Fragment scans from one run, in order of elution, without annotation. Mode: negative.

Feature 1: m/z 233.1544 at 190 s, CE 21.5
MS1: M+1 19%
57.033 1
83.048 1
129.018 1
140.931 1
159.064 1
188.941 1
233.154 100

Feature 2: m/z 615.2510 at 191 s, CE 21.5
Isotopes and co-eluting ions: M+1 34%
68.994 9
112.984 64
115.920 3
134.971 2
158.975 2
163.033 100
266.819 2
383.360 3
490.104 3
501.254 5

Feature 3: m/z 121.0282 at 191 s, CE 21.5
94.028 4
121.028 100

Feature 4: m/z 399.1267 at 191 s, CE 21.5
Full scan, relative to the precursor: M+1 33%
100.933 1
115.919 3
163.033 1
204.209 1
234.843 1
381.116 2
381.166 1
399.127 100

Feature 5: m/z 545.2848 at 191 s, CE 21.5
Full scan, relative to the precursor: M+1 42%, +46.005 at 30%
112.984 1
163.033 100
499.242 2
545.283 15

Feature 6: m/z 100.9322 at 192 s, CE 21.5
99.924 30
100.898 1
100.925 26
100.932 100
100.964 1
101.023 1

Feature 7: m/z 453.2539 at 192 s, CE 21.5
196.037 9
197.041 3
214.048 2
255.233 36
256.236 100

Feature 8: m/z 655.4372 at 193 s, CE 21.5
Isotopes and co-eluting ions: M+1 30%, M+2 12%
112.984 7
158.975 3
159.977 1
163.033 5
293.178 1
298.157 2
299.202 100
299.238 1
340.205 7
355.228 29

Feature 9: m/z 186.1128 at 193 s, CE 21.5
54.075 2
125.096 79
142.897 5
147.981 2
158.892 9
169.085 3
186.113 100

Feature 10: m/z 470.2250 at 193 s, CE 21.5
68.994 15
112.984 100
113.987 15
129.167 7
131.060 16
162.025 7
163.032 99
164.036 47
281.256 7
337.212 7

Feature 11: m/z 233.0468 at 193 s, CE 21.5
64.031 2
75.072 2
83.049 3
159.066 2
163.032 6
205.043 4
233.047 100

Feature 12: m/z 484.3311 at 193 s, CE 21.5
112.984 9
131.060 4
163.032 3
196.037 5
214.048 3
287.286 100
288.293 10
351.195 4
352.198 11
484.331 73

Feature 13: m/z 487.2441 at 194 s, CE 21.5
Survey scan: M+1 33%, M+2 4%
112.984 1
165.977 1
221.038 1
265.011 1
288.292 2
289.296 3
290.299 4
311.122 1
323.123 2
487.243 100

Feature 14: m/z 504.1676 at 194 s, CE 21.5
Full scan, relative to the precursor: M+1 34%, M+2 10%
56.020 6
69.090 10
69.095 10
150.001 10
163.032 13
164.036 9
165.028 32
166.032 11
177.091 2
504.167 100

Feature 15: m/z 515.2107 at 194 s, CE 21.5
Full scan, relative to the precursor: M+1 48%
69.029 100
100.933 5
112.984 4
115.919 18
158.974 36
163.032 30
288.292 5
289.297 4
290.299 9
351.196 17

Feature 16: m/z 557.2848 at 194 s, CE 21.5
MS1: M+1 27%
57.974 2
117.118 3
133.016 2
158.975 3
163.033 100
219.059 44
227.123 2
288.294 4
393.244 5
557.282 9

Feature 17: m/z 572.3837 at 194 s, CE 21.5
56.930 6
69.032 51
69.036 11
112.984 7
163.032 5
234.070 4
287.286 27
288.292 4
512.362 100
513.370 25

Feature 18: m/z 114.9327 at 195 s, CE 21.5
68.994 10
71.049 4
97.930 11
99.924 93
114.933 100

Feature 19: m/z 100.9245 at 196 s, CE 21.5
99.924 31
100.902 1
100.925 28
100.932 100
100.966 1

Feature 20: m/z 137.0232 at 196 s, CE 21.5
79.001 5
93.033 89
108.020 6
137.023 100

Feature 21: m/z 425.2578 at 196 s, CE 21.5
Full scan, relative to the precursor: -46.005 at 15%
70.910 2
70.914 3
81.006 1
111.999 1
163.033 2
380.904 1
425.258 100

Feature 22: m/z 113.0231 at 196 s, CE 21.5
68.994 100
70.966 1

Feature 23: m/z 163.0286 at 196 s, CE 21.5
70.001 4
70.005 2
116.927 1
118.923 2
118.991 1
119.049 4
131.060 1
134.893 1
142.924 1
163.032 100

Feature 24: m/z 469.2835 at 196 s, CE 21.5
68.994 9
104.846 1
112.984 83
131.060 15
162.026 4
163.032 100
229.891 1
268.312 2
337.218 5
451.241 3

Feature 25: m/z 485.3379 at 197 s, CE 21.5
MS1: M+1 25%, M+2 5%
53.928 5
196.037 8
214.048 2
288.293 100
485.338 89

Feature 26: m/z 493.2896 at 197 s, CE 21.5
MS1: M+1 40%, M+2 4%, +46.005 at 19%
163.032 100
165.978 1
493.290 10

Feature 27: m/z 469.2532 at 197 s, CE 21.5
68.994 6
103.946 1
112.984 49
131.060 6
162.025 2
163.032 43
163.053 1
337.218 3
451.244 2
469.254 100

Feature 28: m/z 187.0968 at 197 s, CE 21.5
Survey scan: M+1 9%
99.924 3
113.925 3
115.919 2
125.096 47
126.099 3
142.897 4
143.898 4
158.892 6
159.893 7
187.097 100

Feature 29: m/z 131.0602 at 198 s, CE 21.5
85.064 5
87.044 13
96.002 2
98.937 2
99.924 16
113.925 36
131.060 100

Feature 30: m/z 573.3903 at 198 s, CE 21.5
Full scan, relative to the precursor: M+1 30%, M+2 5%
57.042 6
163.033 2
224.069 2
288.293 31
513.369 100

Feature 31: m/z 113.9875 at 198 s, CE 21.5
68.994 100
69.998 97
97.930 41
105.865 3
113.987 23

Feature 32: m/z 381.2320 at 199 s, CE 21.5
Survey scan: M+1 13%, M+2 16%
50.915 1
87.085 2
117.056 1
162.025 2
163.032 15
339.075 14
375.810 2
381.233 100

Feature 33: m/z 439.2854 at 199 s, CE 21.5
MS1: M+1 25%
112.984 2
119.139 1
163.033 3
325.059 1
434.060 1
437.167 1
439.286 100

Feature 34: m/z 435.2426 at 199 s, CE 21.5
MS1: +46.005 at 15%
51.052 3
147.055 4
152.985 12
163.032 6
281.250 17
400.126 3
435.242 100

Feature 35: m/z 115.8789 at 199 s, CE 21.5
70.607 12
99.924 100

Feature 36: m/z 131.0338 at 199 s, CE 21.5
59.012 7
85.065 10
87.044 25
99.924 29
113.925 100
131.034 9

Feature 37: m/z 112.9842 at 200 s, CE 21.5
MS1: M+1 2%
68.994 100
69.220 5
112.984 10

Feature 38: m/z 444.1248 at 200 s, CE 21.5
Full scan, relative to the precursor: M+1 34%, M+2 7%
70.897 4
99.924 63
100.932 17
115.919 36
144.922 45
165.978 2
399.127 100
399.168 1
399.183 2
400.135 6

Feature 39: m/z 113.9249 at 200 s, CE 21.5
59.049 1
68.994 27
69.998 23
94.103 1
97.930 12
113.925 100

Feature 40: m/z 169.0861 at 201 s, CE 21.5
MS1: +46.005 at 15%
71.049 6
72.924 4
97.064 8
125.060 10
125.096 100
169.086 32

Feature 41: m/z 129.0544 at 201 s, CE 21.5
85.028 69
97.930 31
99.924 100
129.054 37

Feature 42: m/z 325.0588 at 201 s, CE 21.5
99.925 3
115.919 2
116.927 8
162.024 23
163.032 14
307.224 5
313.130 2
325.059 100

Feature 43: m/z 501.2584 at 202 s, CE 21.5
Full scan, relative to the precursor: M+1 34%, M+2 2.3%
163.033 100
501.258 11

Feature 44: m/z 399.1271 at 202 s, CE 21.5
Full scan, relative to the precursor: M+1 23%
54.912 1
99.925 1
100.933 1
115.919 2
163.032 1
381.116 2
399.127 100

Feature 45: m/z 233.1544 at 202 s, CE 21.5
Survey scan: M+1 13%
53.967 1
83.049 1
97.064 1
129.018 1
142.936 1
159.064 1
162.025 1
163.032 1
188.941 1
233.154 100

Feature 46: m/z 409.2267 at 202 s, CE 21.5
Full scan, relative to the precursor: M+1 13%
74.962 1
112.984 1
140.061 1
152.985 11
163.033 1
226.924 1
255.233 21
409.227 100

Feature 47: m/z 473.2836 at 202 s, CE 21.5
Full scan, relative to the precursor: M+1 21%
56.055 1
112.984 2
139.043 1
163.032 3
185.211 1
327.656 1
441.089 1
473.282 100

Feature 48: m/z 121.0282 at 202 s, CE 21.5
50.866 2
60.766 1
61.234 1
69.551 1
70.381 6
70.385 6
94.028 5
121.028 100

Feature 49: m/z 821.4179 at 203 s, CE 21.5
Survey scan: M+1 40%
59.012 23
101.059 38
115.075 100
125.023 25
129.091 62
421.173 24
505.229 15
519.243 18
533.261 15
635.324 12

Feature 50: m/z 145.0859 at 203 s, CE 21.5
83.049 3
99.925 6
100.932 67
101.059 1
101.932 8
115.919 100
116.919 10
116.927 4
145.086 2

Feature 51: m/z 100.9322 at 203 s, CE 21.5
99.924 29
100.902 1
100.925 24
100.932 100
100.967 1

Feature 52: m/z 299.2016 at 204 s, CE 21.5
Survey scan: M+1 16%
75.007 1
299.201 100

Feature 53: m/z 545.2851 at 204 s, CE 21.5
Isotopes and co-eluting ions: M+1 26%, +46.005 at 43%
112.984 1
163.033 100
499.243 1
545.282 17

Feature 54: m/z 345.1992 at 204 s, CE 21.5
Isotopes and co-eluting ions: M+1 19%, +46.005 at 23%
71.030 5
71.034 4
147.055 5
162.025 6
163.033 45
299.202 29
311.750 2
316.266 2
317.206 22
345.201 100

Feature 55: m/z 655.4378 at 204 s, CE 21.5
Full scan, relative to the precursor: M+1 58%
112.984 8
115.919 2
158.974 5
163.033 4
165.978 3
299.166 3
299.202 100
299.237 2
340.204 7
355.227 27

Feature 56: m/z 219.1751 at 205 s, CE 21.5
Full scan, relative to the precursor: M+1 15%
219.061 1
219.131 1
219.175 100
219.210 1
219.219 1

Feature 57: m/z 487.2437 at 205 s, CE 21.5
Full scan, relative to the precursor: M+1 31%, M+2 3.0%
196.037 1
221.038 2
237.016 1
265.010 1
288.293 3
289.296 3
290.299 5
311.124 1
323.122 2
487.243 100

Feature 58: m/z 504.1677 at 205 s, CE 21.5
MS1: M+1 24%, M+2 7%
56.020 5
70.963 2
70.967 2
150.001 8
163.032 2
165.028 2
165.978 1
177.091 3
314.068 2
504.167 100

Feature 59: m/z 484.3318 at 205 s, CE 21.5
144.922 3
163.032 5
196.038 12
214.048 4
287.286 100
288.293 12
318.218 2
351.197 3
352.200 6
484.332 95

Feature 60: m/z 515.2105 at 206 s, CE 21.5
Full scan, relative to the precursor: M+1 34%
100.932 17
115.919 35
158.974 72
163.033 100
187.941 12
190.169 12
348.098 13
351.195 19
356.420 12
448.295 14

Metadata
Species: Solanum lycopersicum
Instrument: Thermo Q Exactive Plus Orbitrap
Method: C30 reversed phase, negative mode
Strain: Moneymaker
Extract: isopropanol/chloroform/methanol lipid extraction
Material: roots
Treatment: control (no waterlogging)
Run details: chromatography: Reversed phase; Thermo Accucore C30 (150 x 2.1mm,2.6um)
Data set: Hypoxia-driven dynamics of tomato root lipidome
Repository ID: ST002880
